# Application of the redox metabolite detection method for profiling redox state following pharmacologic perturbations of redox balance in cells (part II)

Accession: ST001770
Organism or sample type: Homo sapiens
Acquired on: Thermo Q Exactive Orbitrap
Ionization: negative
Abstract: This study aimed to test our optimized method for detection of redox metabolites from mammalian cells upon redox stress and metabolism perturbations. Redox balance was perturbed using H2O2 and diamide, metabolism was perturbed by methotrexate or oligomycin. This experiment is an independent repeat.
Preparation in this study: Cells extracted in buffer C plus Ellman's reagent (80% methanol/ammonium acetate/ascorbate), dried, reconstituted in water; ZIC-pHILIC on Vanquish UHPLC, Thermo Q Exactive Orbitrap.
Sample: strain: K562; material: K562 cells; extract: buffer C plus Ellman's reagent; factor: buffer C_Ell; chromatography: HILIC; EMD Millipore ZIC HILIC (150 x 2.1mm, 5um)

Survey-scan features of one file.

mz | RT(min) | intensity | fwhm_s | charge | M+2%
361.048 | 9.35 | 4.5e5 | 6 | - | -
563.986 | 9.35 | 4.2e5 | 6 | - | -
646.051 | 9.37 | 6.7e4 | 17 | - | -
88.040 | 9.39 | 8.9e5 | 9 | - | -
175.056 | 9.39 | 8.2e5 | 13 | - | -
293.176 | 9.39 | 3.7e5 | 6 | - | -
577.233 | 9.39 | 3.7e5 | 6 | - | -
549.058 | 9.39 | 3.6e5 | 15 | - | -
529.086 | 9.39 | 3.3e5 | 14 | - | -
379.069 | 9.39 | 3.2e5 | 6 | - | -
154.999 | 9.43 | 5.8e5 | 15 | - | -
565.038 | 9.43 | 5.4e5 | 14 | 1 | -
376.021 | 9.43 | 3.2e5 | 6 | - | -
603.085 | 9.44 | 1.5e5 | 15 | 1 | -
389.015 | 9.44 | 9.0e4 | 19 | - | -
498.041 | 9.44 | 7.5e4 | 21 | - | -
157.014 | 9.46 | 1.0e6 | 17 | - | -
315.013 | 9.46 | 8.3e5 | 9 | 1 | -
117.008 | 9.46 | 7.7e5 | 19 | - | -
117.019 | 9.46 | 5.1e5 | 13 | - | -
393.014 | 9.46 | 4.8e5 | 6 | 1 | -
354.065 | 9.46 | 3.0e5 | 17 | - | -
346.138 | 9.46 | 2.7e5 | 6 | - | -
515.233 | 9.46 | 2.7e5 | 6 | 1 | -
389.004 | 9.48 | 6.4e4 | 19 | - | -
207.015 | 9.50 | 8.8e5 | 11 | - | -
261.073 | 9.50 | 7.6e5 | 9 | - | -
478.069 | 9.50 | 5.3e5 | 9 | 1 | -
373.028 | 9.50 | 4.3e5 | 6 | - | -
138.020 | 9.50 | 3.5e5 | 75 | - | -
225.100 | 9.50 | 3.1e5 | 6 | - | -
233.155 | 9.50 | 3.0e5 | 6 | - | -
514.019 | 9.50 | 2.9e5 | 6 | - | -
520.036 | 9.50 | 2.5e5 | 6 | - | -
376.006 | 9.50 | 2.3e5 | 17 | - | -
297.047 | 9.50 | 2.2e5 | 6 | - | -
545.052 | 9.50 | 2.2e5 | 6 | - | -
537.023 | 9.50 | 2.1e5 | 6 | 1 | -
685.137 | 9.50 | 1.9e5 | 6 | - | -
174.965 | 9.53 | 1.1e6 | 9 | - | -
182.009 | 9.53 | 6.4e5 | 9 | - | -
142.999 | 9.53 | 2.4e5 | 11 | - | -
487.202 | 9.53 | 2.1e5 | 15 | - | -
391.034 | 9.53 | 1.8e5 | 9 | - | -
663.153 | 9.53 | 1.8e5 | 9 | - | -
234.992 | 9.53 | 1.8e5 | 9 | - | -
389.050 | 9.53 | 1.8e5 | 6 | - | -
235.171 | 9.53 | 1.7e5 | 6 | - | -
393.048 | 9.53 | 1.7e5 | 6 | - | -
506.096 | 9.53 | 1.7e5 | 7 | - | -
571.055 | 9.53 | 1.6e5 | 11 | - | -
337.996 | 9.53 | 1.5e5 | 4 | - | -
501.217 | 9.53 | 1.3e5 | 17 | - | -
639.156 | 9.55 | 9.0e4 | 9 | - | -
134.047 | 9.57 | 7.3e5 | 15 | - | -
535.027 | 9.57 | 5.6e5 | 30 | - | -
483.106 | 9.57 | 4.2e5 | 7 | 1 | -
690.174 | 9.57 | 3.9e5 | 7 | 1 | 19
130.023 | 9.57 | 3.2e5 | 11 | - | -
375.038 | 9.57 | 2.5e5 | 9 | - | -
130.087 | 9.57 | 2.4e5 | 78 | - | -
556.108 | 9.57 | 2.2e5 | 6 | - | -
364.991 | 9.57 | 1.9e5 | 11 | - | -
306.985 | 9.57 | 1.4e5 | 13 | - | -
412.063 | 9.57 | 1.4e5 | 6 | - | -
408.004 | 9.57 | 1.3e5 | 4 | - | -
397.130 | 9.57 | 1.2e5 | 11 | - | -
323.062 | 9.57 | 9.7e4 | 13 | - | -
269.249 | 9.57 | 9.4e4 | 6 | - | -
371.067 | 9.57 | 9.2e4 | 6 | - | -
382.102 | 9.57 | 8.9e4 | 6 | - | -
550.118 | 9.59 | 1.5e5 | 9 | 1 | -
349.042 | 9.59 | 1.3e5 | 11 | - | -
305.052 | 9.59 | 1.0e5 | 11 | - | -
341.052 | 9.60 | 8.1e5 | 17 | 1 | -
154.062 | 9.60 | 5.6e5 | 39 | - | -
369.057 | 9.60 | 3.4e5 | 11 | - | -
114.056 | 9.60 | 2.7e5 | 62 | - | -
573.148 | 9.60 | 1.7e5 | 9 | 1 | -
235.122 | 9.60 | 1.3e5 | 11 | - | -
275.013 | 9.60 | 1.1e5 | 9 | - | -
265.020 | 9.60 | 1.0e5 | 6 | - | -
241.217 | 9.60 | 9.1e4 | 6 | - | -
307.115 | 9.60 | 8.1e4 | 6 | - | -
533.115 | 9.60 | 8.0e4 | 9 | - | -
339.058 | 9.62 | 1.8e5 | 13 | 1 | -
717.193 | 9.64 | 6.7e5 | 11 | 1 | -
307.074 | 9.64 | 4.6e5 | 13 | 1 | -
724.227 | 9.64 | 3.7e5 | 11 | - | -
900.261 | 9.64 | 3.0e5 | 9 | - | -
287.102 | 9.64 | 3.0e5 | 7 | - | -
257.091 | 9.64 | 2.8e5 | 7 | - | -
536.030 | 9.64 | 2.0e5 | 5 | - | -
229.959 | 9.64 | 1.9e5 | 15 | - | -
314.113 | 9.64 | 1.3e5 | 9 | - | -
223.029 | 9.64 | 1.2e5 | 6 | - | -
251.052 | 9.64 | 1.1e5 | 9 | - | -
449.108 | 9.64 | 1.1e5 | 11 | - | -
492.823 | 9.64 | 9.7e4 | 11 | - | -
238.017 | 9.64 | 9.3e4 | 6 | - | -
